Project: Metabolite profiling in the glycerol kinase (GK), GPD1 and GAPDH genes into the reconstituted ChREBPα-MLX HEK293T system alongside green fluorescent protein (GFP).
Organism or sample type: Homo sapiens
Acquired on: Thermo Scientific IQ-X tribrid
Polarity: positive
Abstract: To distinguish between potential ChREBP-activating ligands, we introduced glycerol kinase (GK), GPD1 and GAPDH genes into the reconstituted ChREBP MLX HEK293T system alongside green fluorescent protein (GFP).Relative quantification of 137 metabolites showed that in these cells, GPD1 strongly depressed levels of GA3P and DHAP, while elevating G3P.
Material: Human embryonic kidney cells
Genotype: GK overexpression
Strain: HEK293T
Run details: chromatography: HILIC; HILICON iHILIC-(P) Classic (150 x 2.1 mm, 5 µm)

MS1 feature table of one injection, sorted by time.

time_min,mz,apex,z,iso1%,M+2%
7.29,168.033,2.2e5,-,-,-
7.29,76.039,2.0e5,-,-,-
7.29,188.176,1.9e5,-,-,-
7.29,208.170,1.8e5,-,-,-
7.29,99.055,1.7e5,-,-,-
7.29,326.102,1.6e5,-,-,-
7.29,187.127,1.6e5,-,-,-
7.29,198.209,1.2e5,-,-,-
7.29,82.053,1.1e5,-,-,-
7.29,120.081,1.1e5,-,-,-
7.29,115.123,8.8e4,-,-,-
7.29,88.022,6.8e4,-,-,-
7.29,97.040,5.8e4,-,-,-
7.31,326.031,5.4e5,-,-,-
7.31,91.052,3.9e5,-,-,-
7.31,230.096,3.5e5,-,-,-
7.31,310.057,3.5e5,-,-,-
7.31,305.047,3.1e5,-,-,-
7.31,351.159,2.3e5,-,-,-
7.31,252.054,2.1e5,-,-,-
7.31,112.087,1.9e5,-,-,-
7.31,182.093,1.5e5,-,-,-
7.31,359.157,1.3e5,-,-,-
7.33,343.165,2.7e5,-,-,-
7.38,154.059,4.9e5,-,-,-
7.38,115.050,4.5e5,-,-,-
7.38,131.678,2.1e5,-,-,-
7.38,249.156,2.1e5,-,-,-
7.41,264.143,3.2e5,-,-,-
7.41,87.079,2.0e5,-,-,-
7.41,132.478,2.0e5,-,-,-
7.41,72.056,1.8e5,-,-,-
7.41,260.172,1.2e5,-,-,-
7.43,132.093,5.5e5,-,-,-
7.43,132.061,4.3e5,-,-,-
7.43,520.250,4.2e5,-,-,-
7.45,219.134,6.4e5,-,-,-
7.45,280.092,5.1e5,-,-,-
7.45,361.088,2.8e5,-,-,-
7.45,378.117,2.0e5,-,-,-
7.45,111.026,1.1e5,-,-,-
7.45,259.207,9.2e4,-,-,-
7.45,257.020,6.8e4,-,-,-
7.48,132.090,3.7e5,-,-,-
7.48,262.103,3.0e5,-,-,-
7.48,295.114,1.2e5,-,-,-
7.48,125.000,1.0e5,-,-,-
7.50,565.195,1.6e5,-,-,-
7.53,436.150,3.9e5,-,-,-
7.53,283.111,2.0e5,-,-,-
7.55,77.024,6.5e5,-,-,-
7.55,77.022,6.4e5,-,-,-
7.57,148.053,4.2e5,-,-,-
7.57,130.063,3.7e5,-,-,-
7.57,162.022,3.4e5,-,-,-
7.57,306.076,1.5e5,-,-,-
7.60,147.089,3.6e5,-,-,-
7.60,85.028,2.2e5,-,-,-
7.62,233.077,5.0e5,-,-,-
7.65,86.096,6.6e5,-,-,-
7.65,131.034,6.6e5,-,-,-
7.65,87.055,6.3e5,-,-,-
7.65,150.084,5.5e5,-,-,-
7.67,126.022,6.4e5,-,-,-
7.67,169.058,5.7e5,-,-,-
7.67,289.238,3.8e5,-,-,-
7.67,146.607,2.6e5,-,-,-
7.69,73.791,6.6e5,-,-,-
7.69,136.062,5.0e5,-,-,-
7.69,110.071,4.3e5,-,-,-
7.69,70.065,4.2e5,-,-,-
7.69,171.077,3.8e5,-,-,-
7.72,542.069,5.9e5,-,-,-
7.72,332.563,5.4e5,-,-,-
7.72,428.038,3.3e5,-,-,-
7.72,130.086,3.0e5,-,-,-
7.72,298.097,2.8e5,-,-,-
7.72,146.081,2.5e5,-,-,-
7.72,249.054,2.4e5,-,-,-
7.72,349.118,2.4e5,-,-,-
7.72,768.091,2.3e5,-,-,-
7.72,436.139,2.3e5,-,-,-
7.72,132.066,2.2e5,-,-,-
7.72,100.112,2.0e5,-,-,-
7.72,114.055,1.1e5,-,-,-
7.72,189.124,1.1e5,-,-,-
7.72,260.115,9.7e4,-,-,-
7.74,111.055,1.4e5,-,-,-
7.74,201.087,1.4e5,-,-,-
7.74,239.139,5.4e4,-,-,-
7.79,473.120,4.1e5,-,-,-
7.79,246.145,8.5e4,-,-,-
7.82,405.210,4.8e5,1,19,-
7.82,190.119,3.5e5,-,-,-
7.82,104.066,3.5e5,-,-,-
7.82,176.056,3.0e5,-,-,-
7.82,99.055,2.8e5,-,-,-
7.82,220.082,2.8e5,-,-,-
7.82,242.078,2.3e5,-,-,-
7.82,950.933,2.1e5,-,-,-
7.82,450.184,1.6e5,-,-,-
7.82,173.092,1.4e5,-,-,-
7.82,158.045,1.4e5,-,-,-
7.82,91.052,1.3e5,-,-,-
7.82,345.214,1.2e5,-,-,-
7.82,214.012,1.2e5,-,-,-
7.82,238.092,9.9e4,-,-,-
7.82,235.993,9.4e4,-,-,-
7.82,391.183,9.3e4,-,-,-
7.82,115.050,5.3e4,-,-,-
7.82,167.090,4.7e4,-,-,-
7.82,250.082,4.7e4,-,-,-
7.84,116.034,6.2e5,-,-,-
7.84,88.039,5.2e5,-,-,-
7.84,188.176,1.1e5,-,-,-
7.84,74.024,1.1e5,-,-,-
7.84,341.219,9.3e4,-,-,-
7.84,97.040,4.4e4,-,-,-
7.84,337.118,3.6e4,-,-,-
7.87,950.823,3.5e5,-,-,-
7.87,950.711,2.8e5,3,111,-
7.87,105.068,2.7e5,-,-,-
7.87,80.050,1.6e5,-,-,-
7.87,312.025,9.6e4,-,-,-
7.87,229.097,5.1e4,-,-,-
7.87,104.351,4.8e4,-,-,-
7.87,158.081,4.2e4,-,-,-
7.87,100.039,4.1e4,-,-,-
7.87,469.071,4.1e4,-,-,-
7.87,138.066,4.0e4,-,-,-
7.87,185.092,4.0e4,-,-,-
7.89,144.066,5.8e5,-,-,-
7.89,361.101,4.4e5,1,17,-
7.89,194.085,4.1e5,1,11,-
7.89,377.204,3.4e5,-,-,-
7.89,132.071,3.0e5,-,-,-
7.89,204.087,2.9e5,-,-,-
7.89,950.599,2.8e5,-,-,-
7.89,387.153,2.7e5,-,-,-
7.89,315.159,2.6e5,-,-,-
7.89,329.194,2.5e5,-,-,-
7.89,951.156,2.4e5,-,-,-
7.89,230.187,2.2e5,-,-,-
7.89,355.235,2.2e5,1,13,-
7.89,218.114,2.0e5,-,-,-
7.89,359.193,1.8e5,-,-,-
7.89,286.151,1.5e5,-,-,-
7.89,170.093,1.4e5,-,-,-
7.89,132.072,1.3e5,-,-,-
7.89,345.128,1.3e5,-,-,-
7.89,362.085,1.2e5,-,-,-
7.89,132.084,1.2e5,-,-,-
7.89,951.269,1.2e5,-,-,-
7.89,951.379,1.1e5,-,-,-
7.89,98.060,1.1e5,-,-,-
7.89,613.160,1.0e5,-,-,-
7.89,296.067,9.7e4,-,-,-
7.89,343.165,9.7e4,-,-,-
7.89,401.215,8.2e4,-,-,-
7.89,70.037,7.9e4,-,-,-
7.89,176.103,7.7e4,-,-,-
7.89,227.126,6.9e4,-,-,-
7.89,950.488,6.8e4,-,-,-
7.89,305.135,6.1e4,-,-,-
7.89,82.065,5.4e4,-,-,-
7.89,113.071,5.2e4,-,-,-
7.89,141.066,4.4e4,-,-,-
7.89,334.082,4.3e4,-,-,-
7.89,288.119,4.2e4,-,-,-
7.89,157.097,4.1e4,-,-,-
7.89,127.087,3.9e4,-,-,-
7.89,226.144,3.9e4,-,-,-
7.89,163.054,3.6e4,-,-,-
7.89,169.097,3.6e4,-,-,-
7.89,84.081,3.5e4,-,-,-
7.92,304.162,5.3e5,-,-,-
7.92,131.082,3.9e5,1,17,-
7.92,249.108,1.9e5,-,-,-
7.92,292.103,1.6e5,-,-,-
7.92,234.020,1.4e5,-,-,-
7.92,246.080,1.3e5,-,-,-
7.92,456.202,1.3e5,-,-,-
7.92,250.051,1.3e5,-,-,-
7.92,301.188,1.0e5,-,-,-
7.92,178.024,7.3e4,-,-,-
7.92,112.087,6.0e4,-,-,-
7.92,190.071,5.0e4,-,-,-
7.92,460.241,4.0e4,-,-,-
7.92,352.093,3.9e4,-,-,-
7.94,101.060,4.1e5,-,-,-
7.94,152.049,3.8e5,-,-,-
7.94,246.181,3.0e5,-,-,-
7.94,100.076,2.5e5,-,-,-
7.94,219.098,1.7e5,-,-,-
7.94,271.104,8.0e4,-,-,-
7.97,395.162,3.2e5,-,-,-
7.97,235.634,2.0e5,-,-,-
7.97,146.027,1.9e5,-,-,-
7.99,427.107,4.7e5,1,14,-
7.99,411.166,2.9e5,-,-,-
